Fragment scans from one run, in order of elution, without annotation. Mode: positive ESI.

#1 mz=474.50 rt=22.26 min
strong (>30%): 223.1705 415.3593 416.3629 433.3687 434.3725 447.3506 469.3893
medium (5-30%): 263.2370 283.1777 403.3596 421.3663 431.3548 449.3625 451.3767 457.3651 465.3721 467.3830 470.3945

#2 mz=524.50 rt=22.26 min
strong (>30%): 391.3598 467.3893 485.4009 501.3955 502.3997 503.4104 504.4148 519.4069 521.4209 522.4246
medium (5-30%): 223.1712 279.2332 465.3747 483.3875 505.4205 507.3473 517.3868 520.4099

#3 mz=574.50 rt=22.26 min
strong (>30%): 521.4223 550.6291 557.3634 559.3779 561.4116 562.4170
medium (5-30%): 279.2328 503.4108 522.4245 539.4356 551.6349 553.3911 555.3484 558.3681 559.4670 560.3842 560.4756 563.4269

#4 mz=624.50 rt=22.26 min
strong (>30%): 575.4658 591.4647 601.3834 601.4911 603.4009 604.4080 605.4236 606.4253 607.4448 609.4527 610.4586 611.4458 613.4407 615.4509 616.4530 617.4576 618.4564 619.4766

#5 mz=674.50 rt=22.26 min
strong (>30%): 607.3922 651.4553 663.4504 664.4534 665.4437
medium (5-30%): 495.2643 551.3243 608.3942 650.4611 652.4580 655.4128 659.4257 661.4211 666.4469 667.4222 669.3925 671.4083 672.5235

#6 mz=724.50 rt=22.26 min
strong (>30%): 184.0749 701.4168 702.4264 703.5778 715.4494 716.5526 717.5569 721.5064
medium (5-30%): 663.4560 703.4456 705.4778 706.5126 709.5099 712.5338 716.4652 718.4855 719.5008 722.5115

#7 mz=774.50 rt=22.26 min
strong (>30%): 184.0749 753.5421 755.5435 756.5571 757.5503 758.5596 759.4706 760.5721 761.5659 762.5635 767.5483 768.5419 769.5529 771.5370
medium (5-30%): 759.5572 760.4744 764.5294 770.5171

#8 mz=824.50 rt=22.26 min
strong (>30%): 184.0732 803.5006 804.5397 805.5482 806.5681 807.5701 815.5370 820.5346
medium (5-30%): 157.1217 355.0679 575.5090 801.5413 813.5842 814.5912 816.5657 817.5613 818.5115 819.5361

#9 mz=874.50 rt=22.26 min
strong (>30%): 851.5463 852.5476
medium (5-30%): 575.4951 601.5187 603.5314 851.2444 852.2469 853.5449 854.5435 855.5699 857.5312 861.5383 863.5729 869.5436 870.6093 871.6057 872.5771 874.4909

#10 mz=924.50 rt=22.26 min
strong (>30%): 901.5115 902.5337 903.5335 904.5747 911.4518 914.6098
medium (5-30%): 298.9948 627.5423 628.5384 900.5340 905.4948 909.5704 913.5499 915.6088 916.0964 916.6194 918.5676 924.4999

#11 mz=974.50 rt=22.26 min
strong (>30%): 523.2618 950.6293 951.5881 953.5867 954.6063 955.6343 956.6141 957.5369 959.6453 962.7039 964.5784 965.4938 965.5939 966.6453 969.5552 970.5771 970.6768 972.6154

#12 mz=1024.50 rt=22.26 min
strong (>30%): 539.4340 561.4182 577.3948 599.3596 1001.6514 1002.6735 1003.7303 1004.1628 1004.6675 1007.6400 1014.1519 1014.6563 1016.6395 1018.6972 1019.6514 1020.7158 1021.1367 1021.7009

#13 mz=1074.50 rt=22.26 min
strong (>30%): 521.4229 545.2834 561.4052 577.3826 1056.4996 1058.6501 1059.6842 1062.6852 1063.7369 1063.8114 1064.7067 1065.7195 1066.6246 1066.7065 1067.6438 1068.6492 1069.6135 1072.7371

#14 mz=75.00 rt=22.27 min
strong (>30%): 59.0488 60.0436
medium (5-30%): 51.0227 53.0026 53.0389 58.0284 58.0635 60.0791 61.0324 69.0434 72.0428
weak (<5%): 50.0146 54.0396 55.0538 67.0531 67.9898 70.0644 72.0780

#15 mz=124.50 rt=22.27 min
strong (>30%): 58.0661 59.0497 65.0394 73.0653 77.0392 93.0589 106.0653 108.0806 109.0108 118.0873 122.0953
medium (5-30%): 60.0457 67.0528 72.0811 91.0561 92.0520 107.0749 121.0873

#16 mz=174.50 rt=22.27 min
strong (>30%): 149.0234 158.1542
medium (5-30%): 57.0678 73.0633 79.0540 81.0699 91.0519 93.0587 102.0895 107.0800 119.0856 135.1042 152.1434 158.0953 159.1586 163.0400 170.0966 172.0996

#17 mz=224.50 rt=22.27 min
strong (>30%): 93.0701 95.0869 107.0862 121.1015 135.0813 135.1165 149.0230 163.1485 205.1582 206.1661 220.1808
medium (5-30%): 67.0549 79.0545 81.0704 131.0852 149.0962 207.1697 219.1786

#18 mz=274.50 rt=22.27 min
strong (>30%): 149.0235 270.2794
medium (5-30%): 57.0697 67.0536 81.0696 95.0855 109.0998 121.1003 123.1163 135.1162 150.0271 158.1533 205.0873 256.2987 263.2361 271.2817
weak (<5%): 133.1009 137.1325

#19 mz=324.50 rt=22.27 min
strong (>30%): 281.2476 312.3634 313.2744
medium (5-30%): 81.0692 95.0849 123.1158 133.0990 139.1117 147.0810 185.1165 241.1799 245.2251 263.2362 282.2479 304.2987 307.2628 313.3682 315.2550

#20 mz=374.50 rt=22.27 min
strong (>30%): 121.1013 135.1176 149.0239 247.2438 265.2541 339.2908 343.2630 354.3419 357.2981 363.3198 372.3524
medium (5-30%): 95.0833 109.0993 133.0958 281.2505 336.3271 361.2762 370.3380

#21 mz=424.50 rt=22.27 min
strong (>30%): 171.1388 195.1230 387.3282 389.3399 391.3424 401.3427 403.3531 405.3673 407.3384 409.3187 411.3244 413.3385 415.3560 417.3394 419.3260 421.3470
medium (5-30%): 281.2470 420.3300

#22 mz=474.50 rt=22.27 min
strong (>30%): 415.3568 416.3619 433.3673 434.3726 469.3863
medium (5-30%): 223.1697 263.2367 283.1762 397.3476 403.3592 431.3529 447.3479 449.3639 451.3764 457.3661 465.3693 467.3809 470.3917

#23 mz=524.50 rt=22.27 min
strong (>30%): 391.3562 467.3864 485.3986 501.3915 502.3965 503.4075 504.4115 507.3439 517.3856 519.4028 521.4178 522.4216
medium (5-30%): 223.1697 457.3998 465.3715 486.4019 505.4207 520.4059

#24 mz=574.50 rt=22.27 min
strong (>30%): 521.4188 550.6267 557.3600 559.3772 561.4091 562.4131
medium (5-30%): 279.2304 503.4090 522.4228 539.4319 551.3699 551.6279 553.3877 555.3428 558.3651 559.4641 560.3855 563.4214

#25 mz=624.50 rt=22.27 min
strong (>30%): 575.4638 591.4594 593.4781 601.4900 603.4069 605.4243 606.4333 607.4526 609.4507 610.1804 610.4550 611.4632 613.4391 615.3417 615.4479 616.4499 617.4579 619.4785

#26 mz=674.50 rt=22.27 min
strong (>30%): 607.3907 651.4565 661.4130 663.4562 664.4609 665.4485
medium (5-30%): 495.2687 551.3323 608.3931 650.4504 652.4624 653.4652 657.4292 659.4204 660.4433 669.3935 671.4095 672.5231

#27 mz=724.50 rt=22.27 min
strong (>30%): 184.0732 701.4108 703.5715 709.4817 715.4428 716.5521 717.5428 721.5000
medium (5-30%): 663.4519 702.4194 703.4338 705.4962 707.4984 708.5031 711.4655 713.4451 716.4474 719.4698

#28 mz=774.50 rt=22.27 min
strong (>30%): 184.0746 751.5721 753.5031 755.5238 756.5472 757.5460 759.4686 760.5747 761.5684 762.5724 766.6921 767.5475 768.5238 769.5385 770.5414 771.5458
medium (5-30%): 759.5679 760.4821

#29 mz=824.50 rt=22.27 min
strong (>30%): 184.0717 801.5501 803.4902 804.5487 805.5491 806.5654 807.5685 813.5882 814.5696 817.5560 818.5046 819.5276 820.5341
medium (5-30%): 157.1198 802.5440 811.5348 815.5652 816.5586

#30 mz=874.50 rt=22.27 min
strong (>30%): 603.5279 851.5468 852.5505 853.5548
medium (5-30%): 355.0689 575.4952 601.5148 851.2516 852.2563 853.2539 854.5629 855.5833 857.5403 859.5402 863.5530 870.5927 871.5817 874.5085

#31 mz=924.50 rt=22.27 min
strong (>30%): 627.5463 901.5215 902.5234 903.5269 909.5500 911.5321
medium (5-30%): 628.5465 904.5462 904.6084 907.5542 910.5572 911.4432 912.5591 915.5208 915.6137 916.6125 917.6093 921.4747

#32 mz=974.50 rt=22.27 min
strong (>30%): 507.2972 523.2699 529.3232 545.3019 951.5670 952.6290 953.6135 954.6279 956.6249 957.6199 958.6712 959.0549 959.6331 960.6538 963.4363 965.5086 968.6786 971.6232

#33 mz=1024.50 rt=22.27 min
strong (>30%): 309.2729 539.4391 561.4152 577.3839 1000.5855 1001.6290 1003.6642 1005.6243 1007.1684 1007.9199 1009.6509 1010.6373 1012.6810 1013.6088 1014.6336 1018.6868 1019.6870 1020.6628

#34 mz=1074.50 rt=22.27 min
strong (>30%): 521.4162 522.4100 523.4190 536.4328 539.4333 549.3627 556.4609 557.4510 561.4083 577.3873 578.3708 615.3542 1060.6372 1062.6866 1065.1794 1066.6720 1067.6388 1068.6420

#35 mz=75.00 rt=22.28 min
strong (>30%): 59.0494 60.0450
medium (5-30%): 51.0211 53.0022 53.0379 58.0298 61.0291 65.0386 69.0437
weak (<5%): 55.0543 56.0509 57.0328 58.0668 60.0807 68.0534 70.0638 72.0453 72.0811

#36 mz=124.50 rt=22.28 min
strong (>30%): 59.0481 65.0384 73.0636 77.0378 79.0518 91.0530 93.0558 108.0788 109.0092 118.0835 121.0290 121.0851 122.0953
medium (5-30%): 58.0653 60.0429 67.0468 72.0805 106.0638

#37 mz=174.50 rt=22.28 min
strong (>30%): 158.1538
medium (5-30%): 55.0535 57.0702 73.0638 81.0699 91.0538 93.0674 102.0912 107.0853 135.1060 143.0808 149.0226 158.0990 159.1554 163.0377 163.1203 170.0948 172.1052

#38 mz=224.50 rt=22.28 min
strong (>30%): 67.0540 79.0543 81.0696 91.0547 93.0700 95.0853 107.0855 121.1015 135.1171 149.0232 163.1482 205.1585 207.1734
medium (5-30%): 77.0383 109.1008 135.0798 145.1015 149.0978

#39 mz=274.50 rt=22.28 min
strong (>30%): 149.0227 270.2798
medium (5-30%): 57.0690 67.0533 81.0686 95.0839 109.0997 121.1005 123.1161 135.1163 137.1306 150.0270 158.1539 205.0862 251.2007 256.2966 263.2377 271.2794

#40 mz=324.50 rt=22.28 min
strong (>30%): 185.1169 281.2477 312.3625 313.2753 315.2571
medium (5-30%): 69.0689 81.0675 95.0835 109.0988 121.0986 139.1095 241.1828 263.2366 282.2529 299.2552 307.2651 308.2944 314.2758

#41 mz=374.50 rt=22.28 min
strong (>30%): 81.0692 95.0857 121.1003 135.1158 149.0219 247.2399 265.2502 281.2447 339.2877 343.2623 355.0647 357.2907 358.2970 361.2696 363.3203 369.3250 370.3307 372.3447

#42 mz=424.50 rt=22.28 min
strong (>30%): 171.1369 195.1229 387.3259 389.3402 391.3407 393.3217 401.3389 403.3521 404.3586 405.3647 406.3576 407.3318 411.3235 413.3393 415.3530 417.3331 419.3286 421.3406

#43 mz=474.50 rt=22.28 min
strong (>30%): 415.3550 416.3603 433.3660 434.3699 469.3853
medium (5-30%): 223.1678 239.1475 263.2348 283.1733 291.2300 397.3451 431.3498 435.3691 447.3474 451.3756 457.3648 465.3647 470.3901

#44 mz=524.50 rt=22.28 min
strong (>30%): 391.3557 467.3870 485.3956 501.3908 502.3954 503.4049 504.4102 507.3417 517.3826 519.4007 521.4167 522.4208
medium (5-30%): 223.1684 457.3981 465.3700 505.4142 508.3441 520.4084

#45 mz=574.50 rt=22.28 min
strong (>30%): 279.2294 503.4049 521.4173 522.4219 550.6265 557.3572 559.3755 561.4077 562.4117
medium (5-30%): 391.3538 539.4288 551.6310 553.3854 555.3426 558.3610 559.4633 560.3819 563.4188

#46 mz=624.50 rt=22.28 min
strong (>30%): 279.2307 573.4516 575.4651 591.4637 601.3881 603.4062 605.4225 606.4368 607.4450 609.4535 610.4564 611.4605 613.4466 615.4476 616.4567 617.4584 618.4625 619.4769

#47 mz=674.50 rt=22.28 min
strong (>30%): 607.3912 651.4587 663.4533 664.4600 665.4531
medium (5-30%): 495.2672 551.3262 608.3969 650.4555 652.4647 653.4633 655.4366 657.4357 659.4304 661.4131 666.4548 671.4121 672.5240

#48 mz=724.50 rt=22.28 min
strong (>30%): 184.0733 701.4101 702.4141 703.5676 707.4665 715.4406 716.5495 718.5363 721.5127 722.5135
medium (5-30%): 703.4188 704.5707 705.4683 706.4907 716.4501 717.4648 717.5521 719.4991

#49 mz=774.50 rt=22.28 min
strong (>30%): 184.0723 751.5244 753.4866 756.5486 757.5510 759.4709 760.5646 761.5674 764.5191 765.5134 767.5449 768.5488 769.5471 770.5291
medium (5-30%): 755.5548 762.5370 763.5502 766.6890

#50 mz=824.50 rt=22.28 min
strong (>30%): 184.0711 804.5407 805.5438 806.5665 807.5654 813.5869 817.5550 818.5110
medium (5-30%): 157.1201 355.0678 371.0957 575.4958 802.5149 808.5672 814.5729 819.5296 820.5242 821.5208

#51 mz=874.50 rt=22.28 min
strong (>30%): 851.2583 851.5516 852.5596 853.5558
medium (5-30%): 575.5002 601.5166 603.5350 852.2460 853.2501 854.5522 855.5683 856.5751 857.5338 858.5445 861.5573 871.5907 872.5869 874.4971

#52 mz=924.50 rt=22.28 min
strong (>30%): 627.5309 901.5162 902.5361 912.5189
medium (5-30%): 298.9930 311.2950 469.3947 628.5507 903.5349 904.5499 905.6132 907.5903 909.5429 911.5976 913.5637 915.6210 917.5551 924.5013

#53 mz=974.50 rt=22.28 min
strong (>30%): 469.3905 507.3440 525.2655 531.3395 951.5503 952.5394 952.6321 954.5875 956.6660 957.6021 959.6423 960.6060 963.4774 963.6196 965.4924 970.6133 971.6185 972.7195

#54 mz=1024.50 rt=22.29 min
strong (>30%): 469.3789 491.3628 507.3344 521.4235 534.4195 539.4366 559.3589 561.4118 577.3914 599.3655 1010.6367 1011.5217 1016.5739 1018.6890 1019.6801
medium (5-30%): 569.2914 578.3914 1002.5590

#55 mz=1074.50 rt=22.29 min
strong (>30%): 521.4195 535.4200 539.4234 540.4362 556.4482 557.3676 559.3696 561.4049 562.4130 577.3878 578.3832 615.3389 1052.5903 1059.6289 1059.6995 1062.6805 1065.7098
medium (5-30%): 1051.7681

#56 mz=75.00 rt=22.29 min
strong (>30%): 59.0494 60.0447 69.0455
medium (5-30%): 51.0241 53.0018 53.0387 56.0489 58.0653 60.0799 61.0364 65.0388 70.0656 72.0811
weak (<5%): 52.0210 55.0549 67.0542 72.0435 73.0665

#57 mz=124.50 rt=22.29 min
strong (>30%): 59.0487 65.0378 72.0802 73.0637 77.0377 79.0530 91.0531 93.0556 108.0780 109.0111 118.0862 121.0288 122.0943
medium (5-30%): 55.0537 60.0449 106.0639 107.0730 121.0807

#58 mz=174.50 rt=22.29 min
strong (>30%): 158.1552
medium (5-30%): 57.0698 91.0547 93.0636 102.0916 121.1002 130.0687 135.1152 143.0781 149.0235 151.1106 152.1446 156.0845 158.0983 159.1579 170.0976 171.1032 172.1015

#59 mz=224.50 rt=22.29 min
strong (>30%): 81.0685 93.0690 121.1011 135.1160 145.1021 149.0240 163.1475 205.1595
medium (5-30%): 67.0537 79.0529 91.0532 95.0844 107.0839 119.0850 131.0849 135.0823 207.1691 220.1831

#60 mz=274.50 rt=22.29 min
strong (>30%): 149.0228 270.2799
medium (5-30%): 57.0698 67.0539 81.0696 95.0853 109.1023 121.1009 123.1163 135.1159 137.1327 150.0261 158.1537 205.0855 245.2242 256.2985 263.2339 271.2796

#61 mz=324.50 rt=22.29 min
strong (>30%): 185.1167 281.2462 312.3603 313.2717
medium (5-30%): 81.0694 97.1001 121.0996 241.1779 245.2244 263.2353 282.2494 297.2564 299.2572 304.2998 307.2607 314.2725 315.2507 319.2830

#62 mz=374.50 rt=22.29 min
strong (>30%): 149.0226 151.0979 247.2423 265.2531 281.2468 339.2870 343.2673 357.2978 361.2737 363.3197 369.3290 370.3346
medium (5-30%): 81.0686 95.0847 121.1009 358.3049 368.3094 372.3523

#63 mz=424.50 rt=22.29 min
strong (>30%): 171.1374 195.1237 387.3257 389.3395 391.3358 401.3380 403.3545 405.3587 406.3617 407.3254 411.3271 413.3371 415.3569 416.3545 417.3368 419.3336 421.3427
medium (5-30%): 281.2451

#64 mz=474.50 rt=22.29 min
strong (>30%): 415.3572 416.3615 433.3679 434.3726 469.3887 470.3929
medium (5-30%): 223.1695 239.1501 263.2374 283.1756 291.2322 397.3470 405.3706 431.3539 435.3722 447.3487 451.3773 465.3671

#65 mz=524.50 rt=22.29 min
strong (>30%): 485.3985 501.3917 502.3974 503.4061 504.4095 507.3432 517.3842 519.4024 521.4167 522.4205
medium (5-30%): 223.1679 391.3552 465.3716 467.3863 486.3989 499.3759 505.4190 508.3446

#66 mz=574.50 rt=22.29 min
strong (>30%): 550.6288 557.3603 559.3776 561.4120 562.4153 563.4266
medium (5-30%): 279.2324 503.4103 521.4216 522.4246 539.4369 551.6312 553.3878 555.3486 558.3652 559.4673 560.3808 560.4709

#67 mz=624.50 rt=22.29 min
strong (>30%): 573.4506 591.4573 601.4927 603.3998 604.4075 605.4200 606.4283 607.4458 609.4519 610.4525 611.4521 613.4393 615.3392 615.4470 616.4503 617.4527 618.4624 619.4777

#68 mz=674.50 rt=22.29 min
strong (>30%): 607.3893 651.4613 663.4544 664.4581
medium (5-30%): 495.2648 551.3286 608.3976 650.4554 652.4678 653.4523 655.4371 657.4308 661.4208 665.4547 666.4520 669.3993 671.4138 672.5215

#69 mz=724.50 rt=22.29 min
strong (>30%): 184.0724 701.4108 703.5605 716.5479 721.4954
medium (5-30%): 663.4509 702.4078 703.4213 705.4865 706.4712 707.4855 709.4557 715.4445 716.4584 717.5590 719.4726 720.5202 722.5094

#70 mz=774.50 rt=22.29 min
strong (>30%): 184.0732 756.5526 757.5413 758.5500 759.4641 760.5630 761.5472 765.5311 767.5477 768.5360 769.5536
medium (5-30%): 751.5716 753.5001 754.5318 755.5530 759.5388 764.5134 771.5302

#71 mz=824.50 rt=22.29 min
strong (>30%): 184.0732 804.5868 805.5557 806.5696 807.5704 817.5541 818.5203 819.5256
medium (5-30%): 157.1223 355.0669 801.5641 803.4955 808.5439 811.5398 813.5844 814.5861 815.5598 820.5182

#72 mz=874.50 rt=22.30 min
strong (>30%): 851.2471 851.5533 852.2606 852.5602 853.5502
medium (5-30%): 355.0706 575.5045 601.5162 603.5289 853.2584 854.5706 855.5588 856.5647 857.5709 859.5957 869.5400 871.5814 874.4942

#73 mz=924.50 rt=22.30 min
strong (>30%): 627.5337 901.5098 902.5205 903.5308 904.5592 909.5611 911.4358
medium (5-30%): 905.5490 907.5303 907.6088 910.5865 911.5496 912.5132 914.5427 915.5982 921.4799 922.5030 924.5118

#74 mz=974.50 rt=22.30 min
strong (>30%): 469.3907 491.3714 507.3164 545.2968 951.6252 953.6039 958.5365 959.0540 959.6580 960.0438 960.5991 961.5798 963.4642 965.4789 966.5001 969.5881 970.6027 971.5374

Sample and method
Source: Homo sapiens
MS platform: TripleTOF 5600+
Method: SWATH positive mode
Material: serum
Clinical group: NASH with hepatocellular carcinoma
Dataset: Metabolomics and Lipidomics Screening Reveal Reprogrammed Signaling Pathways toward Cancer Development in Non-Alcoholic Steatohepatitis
